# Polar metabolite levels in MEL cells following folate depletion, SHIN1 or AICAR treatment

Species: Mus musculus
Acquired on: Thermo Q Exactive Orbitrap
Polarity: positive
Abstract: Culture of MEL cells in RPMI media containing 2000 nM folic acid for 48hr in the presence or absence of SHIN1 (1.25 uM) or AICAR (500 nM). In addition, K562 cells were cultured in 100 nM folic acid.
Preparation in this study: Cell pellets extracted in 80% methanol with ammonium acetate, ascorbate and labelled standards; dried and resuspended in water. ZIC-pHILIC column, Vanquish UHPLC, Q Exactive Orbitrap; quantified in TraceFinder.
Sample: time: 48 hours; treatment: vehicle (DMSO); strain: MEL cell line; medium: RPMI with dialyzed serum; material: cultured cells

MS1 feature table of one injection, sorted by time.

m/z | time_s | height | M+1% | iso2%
157.013 | 516 | 4.4e5 | - | -
225.072 | 516 | 4.3e5 | - | -
219.087 | 516 | 4.2e5 | - | -
342.044 | 516 | 4.0e5 | - | -
225.091 | 516 | 4.0e5 | - | -
448.052 | 516 | 3.8e5 | - | -
219.089 | 516 | 3.8e5 | - | -
259.045 | 516 | 3.8e5 | - | -
172.116 | 516 | 3.6e5 | - | -
285.047 | 516 | 3.4e5 | - | -
228.091 | 516 | 3.2e5 | - | -
329.008 | 516 | 3.2e5 | - | -
182.045 | 516 | 3.1e5 | - | -
306.082 | 516 | 2.9e5 | - | -
213.095 | 516 | 2.9e5 | - | -
393.051 | 516 | 2.7e5 | - | -
308.062 | 516 | 2.6e5 | - | -
188.056 | 516 | 2.5e5 | - | -
276.036 | 516 | 2.5e5 | - | -
117.018 | 516 | 2.4e5 | - | -
219.108 | 516 | 2.4e5 | - | -
140.035 | 516 | 2.3e5 | - | -
222.061 | 516 | 2.2e5 | - | -
223.093 | 516 | 2.2e5 | - | -
221.077 | 516 | 2.1e5 | - | -
313.034 | 517 | 1.2e6 | 10 | 14
360.140 | 517 | 3.6e5 | - | -
322.107 | 517 | 2.6e5 | - | -
390.044 | 517 | 2.2e5 | - | -
159.040 | 518 | 1.8e6 | - | -
374.070 | 518 | 1.5e6 | 13 | -
238.092 | 518 | 1.2e6 | - | -
194.103 | 518 | 1.1e6 | - | -
214.033 | 518 | 9.6e5 | - | -
231.098 | 518 | 9.4e5 | - | -
208.082 | 518 | 9.3e5 | - | -
401.215 | 518 | 7.9e5 | 14 | -
184.108 | 518 | 7.7e5 | - | -
308.091 | 518 | 7.3e5 | 23 | -
203.053 | 518 | 7.1e5 | - | -
176.092 | 518 | 6.9e5 | - | -
244.093 | 518 | 6.6e5 | - | -
138.600 | 518 | 6.5e5 | - | -
260.172 | 518 | 5.9e5 | - | -
299.038 | 518 | 5.8e5 | - | -
230.114 | 518 | 5.8e5 | - | -
256.043 | 518 | 4.9e5 | - | -
230.078 | 518 | 4.9e5 | - | -
177.051 | 518 | 4.9e5 | - | -
191.103 | 518 | 4.7e5 | - | -
212.056 | 518 | 4.3e5 | - | -
220.095 | 518 | 3.8e5 | - | -
215.067 | 518 | 3.7e5 | - | -
189.985 | 518 | 3.6e5 | - | -
402.145 | 518 | 3.2e5 | 8 | -
241.035 | 518 | 3.2e5 | - | -
236.113 | 518 | 3.2e5 | - | -
312.038 | 518 | 3.1e5 | - | -
250.051 | 518 | 2.9e5 | - | -
258.060 | 518 | 2.8e5 | - | -
189.051 | 518 | 2.7e5 | - | -
318.081 | 518 | 2.7e5 | - | -
207.098 | 518 | 2.7e5 | - | -
305.036 | 518 | 2.6e5 | - | -
235.081 | 518 | 2.5e5 | - | -
318.093 | 518 | 2.3e5 | - | -
314.085 | 519 | 8.6e5 | - | -
297.070 | 519 | 3.5e5 | - | -
354.084 | 519 | 2.8e5 | - | -
172.061 | 520 | 9.3e5 | - | -
274.092 | 520 | 6.5e5 | - | -
251.052 | 520 | 2.9e5 | - | -
125.071 | 520 | 2.2e5 | - | -
74.060 | 523 | 1.4e6 | - | -
107.066 | 523 | 1.3e6 | - | -
78.067 | 523 | 9.3e5 | - | -
124.073 | 523 | 4.9e5 | - | -
432.155 | 525 | 1.1e6 | 21 | -
218.114 | 525 | 1.0e6 | - | -
332.147 | 525 | 6.5e5 | 12 | -
268.104 | 525 | 3.8e5 | - | -
375.199 | 525 | 3.8e5 | - | -
373.208 | 525 | 3.7e5 | - | -
110.071 | 527 | 1.4e6 | - | -
118.079 | 527 | 1.2e6 | - | -
241.023 | 527 | 3.8e5 | - | -
329.146 | 527 | 2.5e5 | - | -
147.169 | 527 | 2.3e5 | - | -
164.091 | 527 | 2.2e5 | - | -
125.000 | 529 | 1.6e6 | - | -
258.225 | 529 | 7.6e5 | - | -
164.085 | 529 | 4.5e5 | - | -
307.040 | 529 | 4.1e5 | - | -
337.091 | 529 | 4.0e5 | - | -
316.066 | 529 | 3.4e5 | - | -
259.127 | 529 | 3.1e5 | - | -
129.139 | 529 | 3.0e5 | - | -
204.064 | 529 | 2.4e5 | - | -
251.124 | 531 | 9.8e5 | - | -
401.137 | 531 | 5.0e5 | - | -
310.113 | 531 | 2.9e5 | - | -
504.133 | 531 | 2.1e5 | - | -
167.045 | 532 | 9.6e5 | - | -
98.983 | 532 | 5.9e5 | - | -
468.155 | 532 | 2.6e5 | - | -
321.106 | 532 | 2.4e5 | - | -
261.117 | 533 | 1.0e6 | - | -
296.066 | 534 | 1.6e6 | - | -
257.998 | 534 | 1.6e6 | - | -
132.070 | 534 | 7.5e5 | - | -
71.073 | 534 | 5.4e5 | - | -
166.063 | 534 | 3.7e5 | - | -
294.109 | 534 | 2.7e5 | - | -
344.073 | 534 | 2.3e5 | - | -
261.172 | 535 | 6.5e5 | - | -
384.066 | 535 | 2.2e5 | - | -
537.196 | 536 | 1.6e6 | - | -
261.605 | 536 | 1.1e6 | - | -
698.267 | 536 | 1.1e6 | 41 | -
98.984 | 536 | 8.4e5 | - | -
469.199 | 536 | 7.7e5 | - | -
440.061 | 536 | 5.4e5 | - | -
269.095 | 536 | 5.1e5 | - | -
523.200 | 536 | 4.5e5 | - | -
397.647 | 536 | 3.2e5 | - | -
91.717 | 536 | 2.2e5 | - | -
420.320 | 536 | 2.1e5 | - | -
283.110 | 537 | 1.6e6 | 18 | 56
397.154 | 537 | 7.6e5 | - | -
261.180 | 537 | 5.4e5 | - | -
258.084 | 538 | 1.5e6 | - | -
91.058 | 538 | 1.3e6 | - | -
432.144 | 538 | 9.9e5 | - | -
296.098 | 538 | 7.4e5 | - | -
666.132 | 538 | 5.6e5 | - | -
343.153 | 538 | 4.7e5 | - | -
277.084 | 538 | 3.1e5 | - | -
260.137 | 538 | 2.6e5 | - | -
431.147 | 540 | 3.3e5 | - | -
446.160 | 540 | 2.2e5 | - | -
380.112 | 541 | 8.9e5 | 23 | -
159.077 | 541 | 4.9e5 | - | -
105.111 | 541 | 4.0e5 | - | -
256.107 | 541 | 2.6e5 | - | -
258.035 | 541 | 2.5e5 | - | -
333.086 | 543 | 8.8e5 | - | -
309.130 | 543 | 3.6e5 | - | -
83.061 | 543 | 3.0e5 | - | -
168.069 | 543 | 2.6e5 | - | -
308.109 | 543 | 2.4e5 | - | -
405.209 | 544 | 4.3e5 | - | -
414.065 | 544 | 3.2e5 | - | -
119.045 | 545 | 1.9e6 | - | -
193.083 | 545 | 5.6e5 | - | -
156.053 | 545 | 3.6e5 | - | -
153.054 | 545 | 3.2e5 | - | -
329.146 | 548 | 1.8e6 | 11 | -
376.129 | 548 | 6.5e5 | 20 | -
234.077 | 548 | 5.5e5 | - | -
173.056 | 548 | 4.6e5 | - | -
189.051 | 548 | 3.6e5 | - | -
240.072 | 548 | 3.4e5 | - | -
118.066 | 548 | 2.8e5 | - | -
334.125 | 548 | 2.2e5 | - | -
320.091 | 549 | 9.5e5 | - | -
143.046 | 550 | 3.6e5 | - | -
377.204 | 550 | 2.3e5 | - | -
252.144 | 552 | 1.9e6 | - | -
154.101 | 552 | 9.4e5 | - | -
223.048 | 552 | 6.4e5 | - | -
130.045 | 552 | 6.2e5 | - | -
197.093 | 552 | 6.2e5 | - | -
201.051 | 552 | 5.3e5 | - | -
220.075 | 552 | 4.1e5 | - | -
125.071 | 552 | 3.7e5 | - | -
248.035 | 552 | 2.3e5 | - | -
370.053 | 552 | 2.1e5 | - | -
147.071 | 554 | 1.4e6 | - | -
147.082 | 554 | 1.4e6 | - | -
130.054 | 554 | 1.1e6 | - | -
147.029 | 554 | 5.1e5 | - | -
151.048 | 554 | 4.4e5 | - | -
130.010 | 554 | 4.1e5 | - | -
185.033 | 554 | 4.1e5 | - | -
191.041 | 554 | 3.9e5 | - | -
147.067 | 554 | 3.1e5 | - | -
189.124 | 554 | 2.9e5 | - | -
293.146 | 554 | 2.8e5 | - | -
171.077 | 557 | 1.5e6 | - | -
358.165 | 557 | 4.6e5 | - | -
235.634 | 557 | 4.1e5 | - | -
97.992 | 557 | 3.4e5 | - | -
219.062 | 557 | 3.2e5 | - | -
74.060 | 557 | 2.7e5 | - | -
524.059 | 558 | 5.0e5 | - | -
384.549 | 558 | 3.3e5 | 48 | -
130.055 | 559 | 1.2e6 | - | -
686.099 | 559 | 1.2e6 | 27 | -
220.082 | 559 | 9.6e5 | - | -
131.047 | 559 | 6.9e5 | - | -
536.113 | 559 | 5.8e5 | 18 | -
147.069 | 559 | 5.7e5 | - | -
394.136 | 559 | 5.5e5 | - | -
126.022 | 559 | 5.2e5 | - | -
428.037 | 559 | 5.1e5 | 6 | -
130.043 | 559 | 3.8e5 | - | -
768.091 | 559 | 3.4e5 | - | -
266.087 | 559 | 2.4e5 | - | -
169.134 | 559 | 2.3e5 | - | -
348.140 | 559 | 2.3e5 | - | -
174.088 | 561 | 5.9e5 | - | -
330.095 | 561 | 5.0e5 | 13 | -
188.103 | 561 | 2.8e5 | - | -
199.072 | 561 | 2.2e5 | - | -
298.040 | 564 | 6.3e5 | 3 | -
73.789 | 564 | 5.6e5 | - | -
133.055 | 564 | 4.7e5 | - | -
287.084 | 564 | 3.3e5 | - | -
132.077 | 564 | 2.9e5 | - | -
265.114 | 564 | 2.8e5 | - | -
319.114 | 564 | 2.2e5 | - | -
141.019 | 566 | 8.7e5 | - | -
88.039 | 566 | 7.7e5 | - | -
177.025 | 566 | 6.4e5 | - | -
171.017 | 566 | 6.2e5 | - | -
74.024 | 566 | 6.2e5 | - | -
258.061 | 566 | 5.2e5 | 14 | -
134.058 | 566 | 5.0e5 | - | -
389.178 | 566 | 4.5e5 | 14 | -
157.061 | 566 | 4.0e5 | - | -
129.018 | 566 | 3.7e5 | - | -
361.058 | 566 | 3.6e5 | 6 | -
281.062 | 566 | 3.3e5 | 5 | 17
145.061 | 566 | 2.5e5 | - | -
323.145 | 566 | 2.5e5 | - | -
493.112 | 567 | 2.6e5 | - | -
383.039 | 567 | 2.5e5 | - | -
263.003 | 567 | 2.4e5 | - | -
361.183 | 568 | 1.5e6 | 14 | -
219.098 | 568 | 8.1e5 | - | -
329.062 | 568 | 4.7e5 | 3 | -
473.121 | 568 | 4.3e5 | 18 | -
420.108 | 568 | 4.2e5 | 23 | -
365.130 | 568 | 3.8e5 | - | -
205.082 | 568 | 3.7e5 | - | -
133.056 | 568 | 3.4e5 | - | -
111.056 | 568 | 3.0e5 | - | -
207.062 | 568 | 3.0e5 | - | -
192.087 | 568 | 2.7e5 | - | -
457.159 | 568 | 2.5e5 | - | -
176.103 | 568 | 2.4e5 | - | -
365.105 | 568 | 2.4e5 | - | -
259.093 | 568 | 2.4e5 | - | -
342.042 | 568 | 2.2e5 | 26 | 33
178.043 | 568 | 2.2e5 | - | -
229.028 | 568 | 2.2e5 | - | -
386.021 | 568 | 2.1e5 | 11 | -
255.059 | 569 | 5.2e5 | 11 | -
188.019 | 570 | 1.3e6 | - | -
192.051 | 570 | 1.1e6 | - | -
116.071 | 570 | 9.5e5 | - | -
334.125 | 570 | 7.5e5 | 12 | -
194.066 | 570 | 4.7e5 | - | -
247.093 | 570 | 3.8e5 | - | -
304.114 | 570 | 3.8e5 | - | -
210.061 | 570 | 3.5e5 | - | -
161.056 | 570 | 3.4e5 | - | -
194.118 | 570 | 2.7e5 | - | -
276.072 | 570 | 2.7e5 | - | -
438.027 | 570 | 2.4e5 | - | -
142.014 | 570 | 2.4e5 | - | -
446.188 | 572 | 3.1e5 | - | -
338.342 | 573 | 1.7e6 | 22 | -
263.088 | 573 | 1.6e6 | 9 | -
191.067 | 573 | 1.6e6 | 6 | -
180.087 | 573 | 1.6e6 | 7 | -
339.104 | 573 | 1.5e6 | 14 | -
292.042 | 573 | 1.4e6 | 15 | 14
174.040 | 573 | 1.3e6 | 8 | -
203.067 | 573 | 1.1e6 | - | -
172.061 | 573 | 1.0e6 | - | -
306.082 | 573 | 1.0e6 | 10 | -
86.060 | 573 | 9.1e5 | - | -
190.108 | 573 | 8.7e5 | - | -
321.093 | 573 | 8.6e5 | 9 | -
144.066 | 573 | 8.1e5 | - | -
251.070 | 573 | 7.7e5 | 19 | -
249.054 | 573 | 5.7e5 | - | -
134.045 | 573 | 5.4e5 | - | -
87.044 | 573 | 5.2e5 | - | -
215.067 | 573 | 4.8e5 | - | -
308.019 | 573 | 4.1e5 | 15 | -
264.072 | 573 | 3.9e5 | - | -
226.180 | 573 | 3.9e5 | - | -
231.098 | 573 | 3.6e5 | - | -
293.098 | 573 | 3.6e5 | - | -
229.046 | 573 | 3.5e5 | - | -
125.076 | 573 | 3.0e5 | - | -
154.045 | 573 | 3.0e5 | - | -
278.087 | 573 | 3.0e5 | 5 | -
232.043 | 573 | 2.9e5 | - | -
221.077 | 573 | 2.9e5 | - | -
274.056 | 573 | 2.8e5 | - | -
285.071 | 573 | 2.8e5 | - | -
139.087 | 573 | 2.7e5 | - | -
209.077 | 573 | 2.7e5 | - | -
265.103 | 573 | 2.5e5 | - | -
158.045 | 573 | 2.4e5 | - | -
296.098 | 573 | 2.4e5 | - | -
172.024 | 573 | 2.3e5 | - | -
232.082 | 573 | 2.2e5 | - | -
187.072 | 573 | 2.2e5 | - | -
666.133 | 573 | 2.1e5 | - | -
294.082 | 574 | 5.0e5 | 4 | -
305.098 | 574 | 4.7e5 | - | -
336.094 | 574 | 3.0e5 | - | -
365.114 | 574 | 2.3e5 | 12 | -
185.092 | 575 | 1.1e6 | - | -
113.071 | 575 | 1.1e6 | - | -
267.098 | 575 | 8.5e5 | - | -
361.086 | 575 | 7.5e5 | - | -
276.196 | 575 | 7.4e5 | - | -
238.092 | 575 | 7.1e5 | - | -
231.983 | 575 | 6.4e5 | - | -
217.082 | 575 | 5.6e5 | - | -
245.077 | 575 | 5.2e5 | - | -
159.998 | 575 | 4.7e5 | - | -
361.172 | 575 | 4.5e5 | 14 | -
152.072 | 575 | 4.4e5 | - | -
167.083 | 575 | 3.6e5 | - | -
272.088 | 575 | 3.5e5 | 15 | -
213.048 | 575 | 3.4e5 | - | -
120.045 | 575 | 3.0e5 | - | -
290.099 | 575 | 3.0e5 | - | -
163.072 | 575 | 2.9e5 | - | -
146.045 | 575 | 2.8e5 | - | -
267.119 | 575 | 2.7e5 | - | -
227.067 | 575 | 2.7e5 | - | -
248.077 | 575 | 2.7e5 | - | -
143.082 | 575 | 2.7e5 | - | -
366.096 | 575 | 2.4e5 | 37 | -
291.083 | 575 | 2.4e5 | - | -
235.093 | 575 | 2.3e5 | - | -
440.977 | 575 | 2.3e5 | - | -
320.098 | 576 | 2.8e5 | - | -
251.088 | 576 | 2.7e5 | - | -
150.076 | 577 | 6.2e5 | - | -
203.114 | 577 | 5.5e5 | - | -
201.051 | 577 | 4.0e5 | - | -
175.035 | 577 | 3.0e5 | - | -
192.062 | 577 | 2.2e5 | - | -
267.083 | 578 | 2.6e5 | - | -
110.057 | 580 | 1.8e6 | - | -
177.087 | 580 | 7.9e5 | - | -
384.115 | 580 | 6.6e5 | 15 | -
273.108 | 580 | 5.3e5 | 14 | -
229.082 | 580 | 5.1e5 | - | -
333.177 | 580 | 4.3e5 | 13 | -
395.094 | 580 | 2.8e5 | - | -
338.120 | 581 | 3.7e5 | 14 | -
391.194 | 581 | 2.5e5 | 8 | -
250.093 | 582 | 1.4e6 | 9 | -
136.061 | 582 | 8.1e5 | - | -
228.090 | 582 | 7.5e5 | - | -
157.170 | 582 | 6.6e5 | - | -
315.154 | 582 | 5.6e5 | - | -
79.043 | 582 | 4.0e5 | - | -
391.183 | 582 | 3.9e5 | 8 | -
169.097 | 582 | 3.9e5 | - | -
492.123 | 583 | 7.2e5 | 23 | 5
330.073 | 584 | 1.2e6 | 14 | 2
238.045 | 584 | 1.2e6 | - | -
192.025 | 584 | 7.9e5 | - | -
246.565 | 584 | 6.8e5 | - | -
198.053 | 584 | 3.9e5 | - | -
320.037 | 584 | 2.3e5 | - | -
425.045 | 586 | 8.4e5 | 18 | 2
130.055 | 586 | 5.0e5 | - | -
333.061 | 586 | 4.2e5 | - | -
339.065 | 586 | 3.3e5 | 8 | 4
433.204 | 586 | 3.3e5 | 6 | -
203.223 | 586 | 3.2e5 | - | -
320.061 | 586 | 2.9e5 | - | -
337.088 | 586 | 2.7e5 | - | -
295.114 | 586 | 2.6e5 | - | -
186.017 | 586 | 2.5e5 | - | -
152.032 | 586 | 2.4e5 | - | -
250.051 | 586 | 2.4e5 | - | -
175.024 | 586 | 2.2e5 | - | -
149.058 | 589 | 1.6e6 | - | -
136.064 | 589 | 1.4e6 | - | -
317.083 | 589 | 9.1e5 | 20 | 21
131.034 | 589 | 7.3e5 | - | -
85.029 | 589 | 3.9e5 | - | -
153.071 | 589 | 3.1e5 | - | -
107.066 | 589 | 2.7e5 | - | -
353.109 | 591 | 1.1e6 | 5 | -
184.006 | 591 | 9.0e5 | - | -
98.984 | 591 | 7.3e5 | - | -
184.101 | 591 | 4.4e5 | - | -
